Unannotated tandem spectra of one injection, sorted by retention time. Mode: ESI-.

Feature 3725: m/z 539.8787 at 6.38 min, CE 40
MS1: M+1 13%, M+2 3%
  peak_mz INTENSITY
===================
 202.0788     100.0
 203.0870      83.2
 201.0714      41.8
 313.8212      20.7
 521.8672      15.7
 295.8085      14.8
  78.9593      12.3
 539.8818      12.2
 258.8514       5.2
 233.8541       3.4
  58.0403       3.2

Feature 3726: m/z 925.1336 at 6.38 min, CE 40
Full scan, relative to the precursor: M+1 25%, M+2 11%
  peak_mz INTENSITY
===================
 202.0788     100.0
 203.0871      98.5
 201.0719      50.6
 620.0231       9.2
 158.9258       7.8
  78.9597       7.8
 134.0474       4.1
 170.9184       3.9
 335.2009       3.5
 122.9387       3.4
  51.8939       3.1

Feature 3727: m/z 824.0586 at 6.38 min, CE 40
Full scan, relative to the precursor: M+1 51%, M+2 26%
  peak_mz INTENSITY
===================
 202.0788     100.0
 203.0871      95.8
 201.0717      47.8
 278.8725       8.9
 641.9794       7.9
 527.9613       7.6
 509.9525       7.4
 260.8622       4.5
 159.8111       3.1

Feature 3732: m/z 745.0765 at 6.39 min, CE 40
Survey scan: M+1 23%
  peak_mz INTENSITY
===================
 202.0788     100.0
 203.0872      92.8
 201.0714      50.3
  78.9591      17.3
 623.0304       7.4
 158.9256       4.3
 710.5985       4.0
 284.3429       3.6
 101.9450       3.3
  98.0179       3.3
  68.0084       3.1

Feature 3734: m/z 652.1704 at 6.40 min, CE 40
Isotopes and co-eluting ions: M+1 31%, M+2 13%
  peak_mz INTENSITY
===================
 203.0867     100.0
 202.0788      99.5
 201.0712      60.1
 306.0776       8.2
 143.0464       6.9
  78.9595       4.6
 128.0356       4.6
 652.1760       4.5
 158.9254       3.9
 606.7658       3.8
 347.1025       3.6
 275.8559       3.5
 133.9667       3.3

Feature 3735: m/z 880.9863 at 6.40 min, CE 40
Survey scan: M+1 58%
  peak_mz INTENSITY
===================
 202.0788     100.0
 203.0868      99.9
 201.0713      39.3
 698.9271       5.2
  78.9593       3.9
 685.4258       3.4
  64.0332       3.3
 138.8940       3.1

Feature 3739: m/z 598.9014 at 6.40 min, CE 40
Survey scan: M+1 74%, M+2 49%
  peak_mz INTENSITY
===================
 203.0869     100.0
 202.0788      98.9
 201.0713      49.6
 538.8811      12.1
 294.8116      11.4
 312.8212       7.1
  78.9593       5.5
 520.8734       5.2
 140.8411       3.5
 200.8624       3.3
 141.9221       3.2

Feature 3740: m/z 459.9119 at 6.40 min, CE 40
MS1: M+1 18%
  peak_mz INTENSITY
===================
 202.0788     100.0
 203.0869      88.9
 201.0717      43.1
 233.8540      24.2
  78.9594      12.1
 459.9144      10.8
 258.8497       9.1
 217.8593       7.9
 416.9081       7.1
 265.9155       5.2
 347.8850       5.2
 251.8637       3.3

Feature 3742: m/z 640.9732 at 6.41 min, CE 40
  peak_mz INTENSITY
===================
 202.0788     100.0
 203.0872      83.7
 201.0719      51.0
  78.9592      16.2
 158.9263      15.7
  94.9977      11.3
 482.9606       7.7
 543.0560       6.6
 402.9951       4.4
 527.5441       3.6
 233.8573       3.4
 473.3432       3.2
 173.0261       3.1

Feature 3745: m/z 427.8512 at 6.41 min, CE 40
  peak_mz INTENSITY
===================
 202.0788     100.0
 203.0869      86.2
 201.0714      48.3
 313.8204      35.2
 427.8514      13.9
 295.8102      13.2
  78.9594      10.1
 409.8446       5.1
 329.8751       3.9
 331.8312       3.7
  89.0343       3.1
 217.8596       3.1

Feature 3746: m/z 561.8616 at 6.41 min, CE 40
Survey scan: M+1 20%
  peak_mz INTENSITY
===================
 202.0788     100.0
 203.0872      88.0
 201.0719      46.7
 233.8539      16.4
 335.8033      10.8
  78.9594      10.6
 294.8109       8.9
 353.8096       4.9
 158.9255       4.3
 518.8585       4.2
 449.8292       3.9
 543.9031       3.7
 312.8205       3.5

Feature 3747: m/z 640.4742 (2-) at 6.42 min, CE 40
  peak_mz INTENSITY
===================
 202.0788     100.0
 203.0866      87.8
 201.0713      51.1
 158.9258       9.3
  78.9593       6.4
 482.9636       6.3
  94.9969       5.7
 544.8945       4.4
 543.0601       4.3
  51.5061       3.9
 225.6445       3.7
 340.7140       3.4
 339.0652       3.3
 270.0224       3.2
 491.2108       3.2
 541.0694       3.1

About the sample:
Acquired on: Thermo Orbitrap Exploris 120
Preparation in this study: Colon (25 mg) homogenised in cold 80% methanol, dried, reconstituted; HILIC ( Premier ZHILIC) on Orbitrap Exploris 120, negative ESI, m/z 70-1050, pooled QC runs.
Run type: pooled QC
This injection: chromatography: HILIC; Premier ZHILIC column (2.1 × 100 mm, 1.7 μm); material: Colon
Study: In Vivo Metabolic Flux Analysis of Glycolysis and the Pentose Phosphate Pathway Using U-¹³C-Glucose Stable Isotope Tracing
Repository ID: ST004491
